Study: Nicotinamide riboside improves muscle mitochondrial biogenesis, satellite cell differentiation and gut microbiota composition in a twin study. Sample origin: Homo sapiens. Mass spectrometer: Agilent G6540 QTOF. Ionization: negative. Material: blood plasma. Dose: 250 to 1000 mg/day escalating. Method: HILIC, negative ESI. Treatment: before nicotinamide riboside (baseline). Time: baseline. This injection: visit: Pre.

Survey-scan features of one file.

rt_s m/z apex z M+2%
256 622.993 8.8e2 - -
256 626.994 8.6e2 - -
257 650.997 1.1e3 - -
257 484.994 1.0e3 - -
257 640.998 1.0e3 - -
257 426.986 1.0e3 - -
257 506.989 9.6e2 - -
257 531.004 8.7e2 - -
257 487.000 8.7e2 - -
257 783.004 8.2e2 - -
257 546.999 1.1e3 - -
257 829.007 8.9e2 - -
257 639.005 8.6e2 - -
257 807.004 8.5e2 - -
257 250.994 8.5e2 - -
258 630.997 1.2e3 - -
258 382.996 1.1e3 - -
258 402.993 9.6e2 - -
258 336.994 9.4e2 - -
258 573.000 9.2e2 - -
258 510.994 8.8e2 - -
258 312.993 8.7e2 - -
258 554.996 1.1e3 - -
258 338.990 1.1e3 - -
258 592.999 9.6e2 - -
258 498.996 9.5e2 - -
258 392.988 8.7e2 - -
258 546.992 8.3e2 - -
258 863.004 8.3e2 - -
259 455.001 1.2e3 - -
259 346.995 1.1e3 - -
259 256.992 9.9e2 - -
259 378.996 9.7e2 - -
259 392.996 9.1e2 - -
259 414.997 8.6e2 - -
259 761.004 8.3e2 - -
259 320.998 8.2e2 - -
260 464.995 1.1e3 - -
260 550.999 9.9e2 - -
260 372.999 9.5e2 - -
260 693.003 9.1e2 - -
260 670.996 9.0e2 - -
260 496.997 8.9e2 - -
260 420.998 8.5e2 - -
260 773.006 8.5e2 - -
260 334.997 9.7e2 - -
260 532.997 9.3e2 - -
260 632.996 9.2e2 - -
260 713.014 9.1e2 - -
260 486.992 9.0e2 - -
260 564.995 8.9e2 - -
260 602.996 8.8e2 - -
261 370.998 1.1e3 - -
261 456.993 9.6e2 - -
261 683.005 9.2e2 - -
261 418.995 1.1e3 - -
261 731.002 1.0e3 - -
261 476.999 9.9e2 - -
261 438.994 8.7e2 - -
263 538.999 1.3e3 - -
263 544.991 1.1e3 - -
263 318.992 1.1e3 - -
263 416.999 8.3e2 - -
263 416.994 1.1e3 - -
263 286.991 1.0e3 - -
263 525.001 9.4e2 - -
263 649.000 8.8e2 - -
263 582.995 8.5e2 - -
263 674.996 8.2e2 - -
264 430.992 1.1e3 - -
264 362.989 9.6e2 - -
264 514.995 9.2e2 - -
264 885.007 8.3e2 - -
264 672.994 8.2e2 - -
265 623.002 1.1e3 - -
265 574.997 1.1e3 - -
265 339.000 1.1e3 - -
265 259.000 1.0e3 - -
265 384.998 1.0e3 - -
265 436.992 1.0e3 - -
265 280.988 9.5e2 - -
265 424.994 9.5e2 - -
265 655.002 9.0e2 - -
265 340.997 8.9e2 - -
265 909.011 8.9e2 - -
265 699.006 8.7e2 - -
265 434.997 8.6e2 - -
265 811.005 8.3e2 - -
265 324.993 1.2e3 - -
265 440.997 1.2e3 - -
265 230.990 1.0e3 - -
265 566.987 9.9e2 - -
265 600.996 9.6e2 - -
265 516.995 9.3e2 - -
265 396.990 8.8e2 - -
265 644.987 8.7e2 - -
265 552.995 8.5e2 - -
265 493.002 8.5e2 - -
265 542.999 8.4e2 - -
265 399.001 8.4e2 - -
266 376.995 1.1e3 - -
266 334.998 1.0e3 - -
266 597.002 9.9e2 - -
266 749.001 9.7e2 - -
266 508.998 9.3e2 - -
266 473.002 9.2e2 - -
266 638.999 9.0e2 - -
266 252.991 9.0e2 - -
266 614.995 8.2e2 - -
266 464.999 1.2e3 - -
266 422.998 1.1e3 - -
266 296.997 1.1e3 - -
266 432.991 1.1e3 - -
266 628.999 1.1e3 - -
266 652.994 1.0e3 - -
266 658.999 9.7e2 - -
266 619.008 8.8e2 - -
266 809.006 8.6e2 - -
266 446.997 8.5e2 - -
267 452.999 1.2e3 - -
267 468.990 1.1e3 - -
267 685.001 1.0e3 - -
267 744.997 8.9e2 - -
267 605.001 8.7e2 - -
267 247.001 8.5e2 - -
267 442.992 8.3e2 - -
268 408.993 1.1e3 - -
268 528.994 1.0e3 - -
268 386.997 9.6e2 - -
268 609.001 9.5e2 - -
268 635.000 9.5e2 - -
268 715.002 8.9e2 - -
268 534.995 8.5e2 - -
268 617.001 8.4e2 - -
268 643.000 8.3e2 - -
268 596.995 1.0e3 - -
268 531.002 9.2e2 - -
269 466.998 1.3e3 - -
269 367.000 1.1e3 - -
269 476.995 9.5e2 - -
269 344.984 1.2e3 - -
269 522.999 1.2e3 - -
269 458.995 1.1e3 - -
269 503.003 1.1e3 - -
269 488.995 1.1e3 - -
269 280.985 1.0e3 - -
269 420.994 1.0e3 - -
269 547.002 9.6e2 - -
269 696.991 9.4e2 - -
269 462.998 9.4e2 - -
269 392.989 8.6e2 - -
269 764.999 8.5e2 - -
270 312.990 8.7e2 - -
270 576.998 8.6e2 - -
271 613.002 1.1e3 - -
271 537.001 1.0e3 - -
271 572.998 1.0e3 - -
271 268.988 1.0e3 - -
271 342.989 9.3e2 - -
271 524.997 8.7e2 - -
271 318.988 8.4e2 - -
271 326.991 1.3e3 - -
271 394.987 1.1e3 - -
271 348.993 9.6e2 - -
271 366.994 9.5e2 - -
271 472.999 9.3e2 - -
271 424.990 8.3e2 - -
271 766.996 8.3e2 - -
271 474.999 8.2e2 - -
272 520.995 1.0e3 - -
272 486.999 9.9e2 - -
272 384.996 9.7e2 - -
272 322.997 9.7e2 - -
272 526.994 9.6e2 - -
272 228.992 9.5e2 - -
272 703.000 8.5e2 - -
272 440.994 1.0e3 - -
272 130.993 9.6e2 - -
272 298.995 9.5e2 - -
272 667.000 9.5e2 - -
272 731.007 8.7e2 - -
273 230.987 1.1e3 - -
275 962.825 8.6e2 - -
279 1540.723 8.6e2 - -
280 1166.791 9.8e2 - -
280 1030.815 9.7e2 - -
281 894.841 1.2e3 - -
281 1098.800 1.0e3 - -
281 1404.746 9.3e2 - -
281 1234.775 8.3e2 - -
283 758.868 1.0e3 - -
284 374.991 1.0e3 - -
284 300.991 1.0e3 - -
284 394.990 9.9e2 - -
284 612.994 8.4e2 - -
285 374.986 8.3e2 - -
286 769.005 8.8e2 - -
287 276.995 1.2e3 - -
287 350.994 1.1e3 - -
287 326.993 1.1e3 - -
